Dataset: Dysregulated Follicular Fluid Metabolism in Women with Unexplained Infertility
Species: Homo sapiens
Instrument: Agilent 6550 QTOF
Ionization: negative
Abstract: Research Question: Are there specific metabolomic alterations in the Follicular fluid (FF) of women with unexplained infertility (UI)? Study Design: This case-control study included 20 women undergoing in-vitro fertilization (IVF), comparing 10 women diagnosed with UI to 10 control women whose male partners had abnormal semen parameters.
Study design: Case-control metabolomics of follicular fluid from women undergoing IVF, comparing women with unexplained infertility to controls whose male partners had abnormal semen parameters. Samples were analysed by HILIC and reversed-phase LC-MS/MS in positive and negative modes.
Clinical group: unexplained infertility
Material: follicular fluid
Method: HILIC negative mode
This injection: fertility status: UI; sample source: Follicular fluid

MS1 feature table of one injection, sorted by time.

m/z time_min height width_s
581.014 5.29 1.2e3 30
605.023 5.29 1.2e3 20
413.107 5.29 1.2e3 29
660.023 5.29 1.2e3 34
666.031 5.29 1.1e3 79
597.018 5.29 1.1e3 38
547.009 5.29 9.8e2 20
761.028 5.34 1.7e3 123
713.020 5.34 1.6e3 301
645.015 5.34 1.6e3 127
701.027 5.34 1.6e3 36
669.027 5.34 1.5e3 15
651.025 5.34 1.5e3 25
557.014 5.34 1.4e3 21
619.022 5.34 1.4e3 34
603.015 5.34 1.4e3 45
649.024 5.34 1.4e3 39
982.049 5.34 1.4e3 52
700.026 5.34 1.4e3 54
513.014 5.34 1.3e3 18
750.035 5.34 1.3e3 31
890.038 5.34 1.3e3 29
421.093 5.34 1.2e3 16
531.006 5.34 1.2e3 23
758.036 5.34 1.2e3 71
565.010 5.34 9.9e2 27
553.010 5.34 9.5e2 33
499.006 5.34 9.3e2 20
633.022 5.38 1.6e3 39
706.031 5.38 1.4e3 54
744.033 5.38 1.4e3 65
908.051 5.38 1.3e3 23
291.043 5.38 1.3e3 34
673.478 5.38 1.3e3 17
948.045 5.38 1.2e3 22
545.013 5.38 1.1e3 47
688.032 5.38 1.1e3 21
541.010 5.38 1.1e3 24
668.038 5.38 1.0e3 19
662.027 5.38 1.0e3 24
